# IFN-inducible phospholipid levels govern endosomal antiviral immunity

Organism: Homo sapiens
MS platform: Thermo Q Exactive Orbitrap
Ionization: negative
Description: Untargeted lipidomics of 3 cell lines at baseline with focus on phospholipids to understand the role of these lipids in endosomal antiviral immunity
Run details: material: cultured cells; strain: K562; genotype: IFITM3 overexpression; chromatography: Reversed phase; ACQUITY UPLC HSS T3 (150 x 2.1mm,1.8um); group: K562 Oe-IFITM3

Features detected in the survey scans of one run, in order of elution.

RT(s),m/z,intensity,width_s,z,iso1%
658,352.257,1.2e4,11,-,-
658,1040.740,1.2e4,32,-,-
658,1248.786,9.0e3,10,-,-
659,878.555,1.8e4,52,-,-
659,899.523,1.0e4,13,-,-
661,850.605,2.5e4,140,-,-
661,789.588,1.9e4,157,-,-
661,393.286,1.5e4,64,-,-
661,213.015,1.1e4,7,-,-
661,785.520,1.0e4,11,-,-
661,206.007,9.3e3,11,-,-
662,475.177,1.5e4,98,-,-
662,154.087,1.1e4,14,-,-
662,187.010,9.2e3,8,-,-
663,776.587,2.4e4,147,-,-
665,698.516,1.2e4,46,-,-
665,855.665,1.1e4,20,-,-
665,397.161,9.7e3,13,-,-
666,845.614,2.7e4,150,-,-
666,171.885,1.7e4,175,-,-
666,455.252,1.2e4,22,-,-
666,871.502,1.1e4,31,-,-
668,762.568,3.2e4,170,-,-
668,1399.907,1.2e4,25,-,-
668,342.200,9.5e3,11,-,-
668,404.106,9.1e3,45,-,-
669,823.581,1.5e4,85,-,-
669,325.313,1.1e4,7,-,-
669,165.837,1.1e4,28,-,-
669,166.087,1.1e4,13,-,-
669,465.327,1.0e4,7,-,-
670,461.161,1.1e4,52,-,-
670,412.122,1.1e4,27,-,-
670,248.081,1.0e4,11,-,-
670,201.941,1.0e4,35,-,-
670,898.619,9.8e3,11,-,-
670,1205.965,9.4e3,6,-,-
672,225.927,1.3e4,42,-,-
672,643.380,1.0e4,17,-,-
673,911.570,2.6e4,7,-,-
673,795.554,1.1e4,18,-,-
673,848.589,9.4e3,18,-,-
675,493.365,3.3e4,13,-,-
675,835.541,2.7e4,11,-,-
675,854.596,1.7e4,60,1,64
675,425.111,1.1e4,13,-,-
676,822.575,3.0e4,131,-,-
676,209.949,1.4e4,98,-,-
676,189.017,1.1e4,31,-,-
676,339.328,1.0e4,17,-,-
677,817.580,1.9e4,123,-,-
677,299.260,1.3e4,35,-,-
677,270.217,1.1e4,21,-,-
677,262.977,9.7e3,29,-,-
677,536.168,8.5e3,11,-,-
679,788.585,3.6e4,177,-,-
679,794.546,1.3e4,46,-,-
679,328.185,1.2e4,49,-,-
680,839.559,1.8e4,43,-,-
680,766.543,1.4e4,29,-,-
680,481.126,1.3e4,32,-,-
680,213.016,1.2e4,18,-,-
680,469.267,1.0e4,17,-,-
682,782.572,1.6e4,88,-,-
682,596.375,1.4e4,24,-,-
682,268.069,1.3e4,95,-,-
682,878.670,1.1e4,17,-,-
682,840.616,1.0e4,13,-,-
683,266.152,1.2e4,14,-,-
684,379.282,1.7e4,281,-,-
684,720.500,1.3e4,34,-,-
684,643.379,1.1e4,6,-,-
686,570.341,3.2e4,92,1,35
686,802.601,2.6e4,183,-,-
686,587.510,1.4e4,8,-,-
686,779.562,1.3e4,32,-,-
686,439.286,1.1e4,18,-,-
687,616.322,1.5e4,69,-,-
687,1365.980,1.2e4,135,-,-
687,249.154,1.1e4,15,-,-
687,240.871,1.1e4,8,-,-
689,826.564,1.7e4,123,-,-
690,233.155,2.1e4,52,-,-
690,856.655,1.6e4,32,-,-
690,353.217,1.5e4,280,-,-
690,191.108,1.2e4,25,-,-
690,629.306,1.1e4,7,-,-
691,281.108,2.7e4,336,-,-
691,451.311,1.8e4,81,-,-
691,439.381,1.5e4,21,-,-
691,751.550,1.5e4,77,-,-
691,895.707,1.2e4,13,-,-
693,313.176,3.3e4,271,-,-
693,756.588,2.8e4,69,-,-
693,847.585,2.4e4,124,1,54
693,926.670,1.9e4,63,-,-
693,868.692,1.5e4,8,-,-
693,937.708,1.5e4,20,-,-
693,883.584,1.3e4,15,-,-
693,803.604,1.3e4,31,-,-
693,843.596,1.3e4,14,-,-
693,339.234,1.1e4,11,-,-
693,154.050,1.1e4,6,-,-
694,341.208,2.7e4,256,-,-
694,665.358,1.9e4,165,-,-
694,299.260,1.5e4,236,-,-
694,560.312,1.4e4,46,-,-
694,241.120,1.3e4,21,-,-
694,651.342,1.2e4,32,-,-
694,800.550,1.2e4,22,-,-
694,299.160,1.1e4,8,-,-
696,643.418,1.9e4,25,-,-
696,768.558,1.9e4,71,-,-
696,798.565,1.3e4,13,-,-
696,1265.985,1.2e4,7,-,-
697,797.655,3.5e4,52,-,-
697,327.192,3.0e4,287,-,-
697,698.516,1.7e4,11,-,-
697,953.700,1.5e4,50,-,-
697,740.527,1.4e4,13,-,-
697,1280.003,1.3e4,13,-,-
697,204.114,1.2e4,15,-,-
698,925.668,3.6e4,62,-,-
698,724.532,1.4e4,70,-,-
698,166.087,1.3e4,22,-,-
698,757.409,1.2e4,8,-,-
700,164.083,3.2e4,41,-,-
700,886.619,2.8e4,69,-,-
700,673.397,1.9e4,164,-,-
700,942.653,1.9e4,84,-,-
700,309.176,1.7e4,302,-,-
700,815.552,1.7e4,74,-,-
701,762.477,3.7e4,25,1,55
701,498.173,2.7e4,210,-,-
701,760.383,2.4e4,129,-,-
701,309.154,2.3e4,282,-,-
701,956.672,1.7e4,53,-,-
703,908.646,1.6e4,7,-,-
703,680.408,1.5e4,39,-,-
703,202.940,1.4e4,69,-,-
703,191.858,1.4e4,99,-,-
703,812.581,1.3e4,10,-,-
703,868.648,1.3e4,8,-,-
703,215.052,1.2e4,78,-,-
703,794.545,1.2e4,13,-,-
704,702.417,2.8e4,177,-,-
704,793.574,2.2e4,48,-,-
704,901.639,2.0e4,66,-,-
704,837.556,1.6e4,28,-,-
704,236.097,1.6e4,179,-,-
704,265.012,1.4e4,57,-,-
705,721.454,3.2e4,249,-,-
705,607.366,2.2e4,99,-,-
705,283.139,1.4e4,62,-,-
707,847.651,3.6e4,53,-,-
707,161.913,3.1e4,189,-,-
707,777.595,2.8e4,252,-,-
707,693.571,2.4e4,10,-,-
707,798.658,1.9e4,22,-,-
707,1450.981,1.8e4,25,-,-
707,900.676,1.7e4,52,-,-
707,718.336,1.7e4,106,-,-
707,446.358,1.5e4,136,-,-
707,219.876,1.5e4,124,-,-
707,757.410,1.4e4,131,-,-
707,606.451,1.4e4,11,-,-
707,154.050,1.3e4,214,-,-
707,735.458,1.2e4,13,-,-
708,559.310,3.6e4,78,-,-
708,679.406,2.5e4,176,-,-
708,678.608,2.0e4,10,-,-
708,197.907,1.9e4,113,-,-
708,561.307,1.6e4,83,-,-
708,887.623,1.5e4,87,-,-
708,328.185,1.4e4,11,-,-
710,447.136,3.6e4,247,-,-
710,695.599,2.8e4,8,-,-
710,887.661,2.4e4,62,1,70
710,1114.765,2.3e4,11,-,-
710,771.640,2.1e4,27,-,-
710,1086.731,1.7e4,7,-,-
710,755.466,1.6e4,235,-,-
710,749.535,1.6e4,78,-,-
710,778.394,1.6e4,98,-,-
710,508.378,1.3e4,15,-,-
710,563.401,1.2e4,10,-,-
711,894.658,3.1e4,225,-,-
711,834.660,2.9e4,53,-,-
711,850.652,2.6e4,80,-,-
711,584.357,2.4e4,97,-,-
711,889.587,2.0e4,21,-,-
711,877.631,1.7e4,53,-,-
711,883.586,1.6e4,200,-,-
711,766.544,1.3e4,27,-,-
712,218.877,3.7e4,105,-,-
712,704.563,3.1e4,39,-,-
712,240.161,2.6e4,282,-,-
712,466.304,2.6e4,127,-,-
712,709.533,1.8e4,109,-,-
712,619.464,1.5e4,196,-,-
